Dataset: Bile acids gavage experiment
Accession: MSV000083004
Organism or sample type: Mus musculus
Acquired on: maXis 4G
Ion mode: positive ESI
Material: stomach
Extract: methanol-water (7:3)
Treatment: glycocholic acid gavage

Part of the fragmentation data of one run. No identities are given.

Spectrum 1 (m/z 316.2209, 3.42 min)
strong (>30%): 86.098 146.059 188.069
medium (5-30%): 91.056 103.056 112.086 118.069 120.082 132.076 132.104 133.108 138.093 140.073 143.074 143.114 144.084 147.065 157.132 159.090 168.062 170.058 185.130 206.074 211.149 297.168
weak (<5%): 116.073 117.065 121.088 130.066 136.060 139.086 139.998 200.151 214.972 226.009

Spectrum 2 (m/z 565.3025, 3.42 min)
strong (>30%): 129.102 183.148 199.073 211.142 216.096 226.078 244.091 323.131 435.232 436.226 443.762 563.299
medium (5-30%): 86.097 136.076 157.095 181.060 186.127 197.095 197.124 201.125 207.113 209.058 212.144 214.120 217.082 227.066 227.097 229.150 240.130 301.183 324.129 408.212 427.098 437.242 444.263 549.291

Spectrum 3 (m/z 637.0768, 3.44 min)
strong (>30%): 136.076 185.164 213.159 239.100
medium (5-30%): 86.099 110.073 129.102 159.090 186.167 201.122 213.123 214.160 240.102 244.130 244.163 263.136 350.133 634.346
weak (<5%): 137.079 145.060 173.128 187.071 199.106 200.140 214.117 247.104 265.116 274.105 275.098 300.190 389.137 472.239 496.240 509.218 635.337 637.079

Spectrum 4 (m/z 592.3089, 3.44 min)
strong (>30%): 159.113 187.107 263.138
medium (5-30%): 120.082 129.101 136.074 155.079 160.114 173.128 185.164 186.085 186.166 188.111 200.143 201.121 212.100 213.158 214.119 229.118 229.155 242.145 244.129 244.163 301.149 301.191 350.168 392.215
weak (<5%): 169.096 200.103 235.106 271.174 286.146 331.153 448.253 550.305 590.280

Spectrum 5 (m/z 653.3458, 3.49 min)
strong (>30%): 129.105 242.151 329.180
medium (5-30%): 86.098 120.068 120.080 131.121 136.078 146.121 157.137 159.093 173.099 173.128 182.084 183.145 185.092 187.105 187.147 200.140 201.122 211.143 212.104 214.152 215.138 225.122 227.098 228.136 243.140 258.136 294.147 325.190 377.180 487.195 539.233 539.256 540.252

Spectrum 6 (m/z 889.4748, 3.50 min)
strong (>30%): 260.158 420.185 470.298 743.397 889.465
medium (5-30%): 102.061 136.080 171.111 186.080 187.142 211.141 213.082 216.090 237.117 243.137 258.079 258.130 261.175 292.110 293.124 324.225 339.195 381.250 382.171 421.192 422.198 435.262 471.306 483.238 598.358 614.300 621.276 630.324 631.314 801.422 814.390

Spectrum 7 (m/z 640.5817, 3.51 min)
strong (>30%): 129.103 136.076 185.164 213.160 253.119
medium (5-30%): 120.082 137.077 155.080 171.113 173.091 186.172 187.107 199.106 201.087 201.121 202.082 209.094 211.145 213.124 214.159 215.139 217.136 228.137 229.149 244.134 244.163 245.135 254.122 276.129 300.191 330.165 342.175 344.144 344.183 413.235 484.238

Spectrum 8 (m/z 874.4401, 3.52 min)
strong (>30%): 214.119 263.138 300.130 313.186 612.309 613.307 874.443
medium (5-30%): 186.124 229.146 264.137 288.161 371.204 382.168 391.196 399.197 427.226 484.248 485.243 501.277 502.270 513.237 562.260 578.255 584.308 595.279 596.286 614.311 661.332
weak (<5%): 120.086 272.133 301.128 314.186 397.139 400.206 496.232 568.303

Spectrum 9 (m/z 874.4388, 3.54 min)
strong (>30%): 214.118 263.137 300.127 313.185 399.196 595.281 612.309 613.301 874.442
medium (5-30%): 186.122 215.146 229.149 264.137 271.138 314.182 370.206 382.173 391.193 393.173 427.239 483.289 484.244 486.248 496.217 497.201 501.282 502.267 508.241 513.243 584.314 585.308 596.268 614.304 644.307 658.274 661.325

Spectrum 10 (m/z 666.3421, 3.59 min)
strong (>30%): 175.088 203.085 213.160 244.093 332.126 347.105 401.151 435.234 446.169 563.291
medium (5-30%): 129.105 169.096 171.112 173.128 175.123 185.165 201.124 211.143 215.133 217.082 226.083 233.052 242.146 277.155 298.136 333.127 436.233 437.225 443.759 447.177 454.235 520.279 543.218 564.295 639.279 666.342

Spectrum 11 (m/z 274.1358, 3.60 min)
strong (>30%): 103.055 110.072 120.082
medium (5-30%): 111.076 121.084 162.104 166.059 207.125 208.123 235.117 257.136
weak (<5%): 86.096 91.055 93.045 94.072 98.076 111.965 123.050 124.077 129.106 130.065 137.063 146.116 156.075 163.106 173.089 183.094 189.110 190.098 196.143 211.140 236.120 253.129 253.173 258.143 260.178

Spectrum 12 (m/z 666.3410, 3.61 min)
strong (>30%): 203.084 244.092 332.127 435.231 446.170 563.292 666.334
medium (5-30%): 86.095 129.104 169.098 173.129 175.089 175.122 182.084 183.146 185.165 201.122 211.146 213.157 216.097 219.116 226.115 234.061 245.094 333.132 347.097 401.148 402.145 436.238 443.761 447.166 452.295 543.220 564.310 622.018 664.338

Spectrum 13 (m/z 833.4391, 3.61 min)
strong (>30%): 101.073 183.148 211.144 292.125 307.127 324.232 339.202 399.258 400.260 413.274 420.186 435.188 541.338 758.400
medium (5-30%): 189.127 199.184 213.123 214.120 229.150 242.144 244.133 257.121 258.144 279.135 311.135 407.267 421.209 527.328 532.239 576.254 613.291 630.327 645.325 744.437 759.405 833.450

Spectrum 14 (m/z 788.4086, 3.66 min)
strong (>30%): 187.109 786.442
medium (5-30%): 188.107 211.145 214.124 227.152 229.154 244.127 276.140 316.191 318.182 355.201 443.273 471.266 528.281 556.344 576.307 584.344 585.340
weak (<5%): 86.098 132.080 186.082 212.089 217.124 226.114 227.105 230.157 243.170 280.195 301.135 301.158 374.203 438.260 444.209 531.253 673.359

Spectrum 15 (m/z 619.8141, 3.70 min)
strong (>30%): 244.128
medium (5-30%): 129.105 245.131 258.144 261.125 261.160 357.212
weak (<5%): 86.096 120.081 136.077 143.121 147.078 171.112 181.093 185.166 187.110 187.146 201.122 213.161 214.118 215.135 227.105 228.134 229.120 233.162 234.167 242.149 246.138 247.136 262.160 358.207 374.245 400.194 405.210 540.011 617.369

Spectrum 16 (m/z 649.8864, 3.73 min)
strong (>30%): 173.128 183.112 201.123 282.179 357.248 444.280
medium (5-30%): 102.057 129.107 147.115 155.121 171.112 174.131 183.148 202.128 211.145 213.088 214.117 242.146 243.108 259.123 270.140 283.182 300.190 315.165 358.253 414.232 431.259 443.267 445.283 500.276 525.258 542.292 549.822 557.363 648.371 649.889

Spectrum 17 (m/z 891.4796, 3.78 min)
strong (>30%): 531.256 532.251
medium (5-30%): 84.047 104.050 116.073 187.088 218.108 284.145 309.141 315.164 385.211 399.195 413.171 454.268 459.248 498.287 502.205 524.279 612.305 613.301 615.328 616.292 632.354 645.333 694.307 695.335 746.393 771.818 874.435 875.422 888.345 888.409 888.456 889.406 889.448 891.473

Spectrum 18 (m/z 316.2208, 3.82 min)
strong (>30%): 160.077 202.084
medium (5-30%): 130.065 132.079 143.116 145.052 158.089 159.091 161.080 170.061
weak (<5%): 77.043 95.087 103.053 109.064 131.971 143.065 144.047 159.119 168.995 170.092 175.094 177.041 188.074 209.137 236.136 242.128 300.050

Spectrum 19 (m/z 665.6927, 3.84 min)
strong (>30%): 129.101 166.063 186.124 237.133
medium (5-30%): 133.064 136.077 143.084 147.077 155.117 159.095 169.131 199.180 209.138 213.156 220.106 232.127 235.134 238.131 240.135 247.135 284.139 343.190 350.216 351.224 372.204 403.199 417.244 418.248 451.255 483.258 518.768 530.250 603.321 604.315 622.027 665.696

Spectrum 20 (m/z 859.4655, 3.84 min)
strong (>30%): 505.241 506.242
medium (5-30%): 86.097 101.075 173.126 183.148 197.128 211.134 212.095 214.147 226.122 229.122 231.144 235.121 242.150 243.162 244.091 244.125 245.127 261.112 262.125 274.139 345.197 359.172 360.158 377.181 440.252 471.265 472.267 488.211 584.340 618.318 638.342 649.330 825.443 859.470

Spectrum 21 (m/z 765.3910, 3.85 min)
strong (>30%): 505.238
medium (5-30%): 86.098 129.102 136.077 187.145 229.153 244.127 245.128 259.136 261.159 263.139 341.219 358.225 359.173 360.188 403.194 506.239 507.233 618.318 763.398 765.397
weak (<5%): 173.094 201.122 203.102 215.132 235.112 314.211 318.183 328.179 373.216 424.175 460.221 515.227 748.362 762.348 763.340

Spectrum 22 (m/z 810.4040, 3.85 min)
strong (>30%): 173.092 400.195
medium (5-30%): 117.066 130.089 171.107 175.090 183.115 226.125 229.160 243.171 263.137 286.146 286.180 302.150 303.140 339.211 357.173 371.203 401.197 452.185 452.282 470.252 485.269 513.319 546.290 547.267 646.302 652.390 668.330 705.904 748.363 749.374 807.456 808.408 808.493 810.411

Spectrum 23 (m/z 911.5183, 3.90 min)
strong (>30%): 526.319 683.369 911.519
medium (5-30%): 120.081 169.099 173.092 180.099 190.045 211.140 228.128 229.120 229.156 230.152 272.124 273.114 293.186 294.185 298.174 299.152 299.171 316.188 344.168 358.205 386.201 392.223 400.215 427.245 447.221 454.268 483.257 527.282 527.326 640.403 641.404 684.377 780.421

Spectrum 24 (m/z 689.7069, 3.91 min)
strong (>30%): 237.133 376.190
medium (5-30%): 84.080 120.082 129.102 159.087 166.062 171.116 186.121 187.103 204.097 209.143 220.109 221.107 229.156 238.139 244.137 263.138 284.164 303.159 350.216 351.217 377.188 386.238 427.246 451.259 471.252 483.242 483.762 488.284 489.274 518.778 568.307 674.365 675.360 689.710

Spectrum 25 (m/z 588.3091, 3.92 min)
strong (>30%): 187.107
medium (5-30%): 84.083 86.099 104.053 110.071 120.084 127.088 129.102 143.115 159.090 183.149 185.090 185.163 188.111 197.121 200.138 201.120 213.086 213.123 229.114 244.129 246.088 258.143 263.133 299.205 342.235 343.147 360.193 485.266
weak (<5%): 84.047 147.073 184.151 207.117 228.170 279.129 376.179

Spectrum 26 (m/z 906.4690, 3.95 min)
strong (>30%): 545.271 546.271 906.467
medium (5-30%): 199.141 256.145 262.138 284.140 385.184 447.200 459.255 527.263 547.280 645.335 708.333 709.338 746.376
weak (<5%): 102.053 136.076 161.092 237.129 261.122 263.142 285.138 340.198 367.176 386.185 387.186 388.189 448.214 530.240 548.245 583.325 617.337 646.336 747.393 889.450

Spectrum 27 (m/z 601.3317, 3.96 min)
strong (>30%): 183.150 211.144 229.153 234.108 245.127 377.182 478.226
medium (5-30%): 101.071 110.070 129.099 130.052 133.060 136.074 147.074 187.108 187.142 199.178 201.122 213.121 215.141 217.080 217.131 226.117 227.176 230.156 257.124 261.128 332.160 370.208 371.203 378.183 392.217 479.229 489.262 490.260 591.319

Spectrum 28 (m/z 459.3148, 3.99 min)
strong (>30%): 86.098 146.118 185.164
medium (5-30%): 147.122 169.134 186.168 187.143 197.127 213.159 247.163 257.148 328.223
weak (<5%): 84.047 87.103 101.074 120.084 126.092 128.106 129.105 141.139 142.120 144.101 148.124 157.131 172.132 173.130 177.055 188.144 199.178 201.124 206.114 207.116 215.137 225.126 229.155 248.168

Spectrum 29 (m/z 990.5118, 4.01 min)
strong (>30%): 354.176 372.183 501.246 614.331 615.331 990.513
medium (5-30%): 187.103 187.145 197.126 199.144 201.119 203.112 226.118 310.210 325.185 339.203 343.197 354.143 373.185 377.182 424.299 452.273 470.287 473.258 490.258 502.261 586.334 587.333 597.306 663.366 681.399 707.334 819.438 860.462 973.482 988.506

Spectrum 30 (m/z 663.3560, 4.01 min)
strong (>30%): 213.161 302.150
medium (5-30%): 132.103 136.078 156.078 159.088 161.086 177.051 183.148 185.167 187.103 197.132 203.102 204.104 208.069 212.103 213.093 215.138 219.097 226.113 229.152 231.090 235.144 258.143 263.134 312.230 330.190 339.200 362.200 376.222 446.265 452.290 465.214 466.222 467.218 654.353
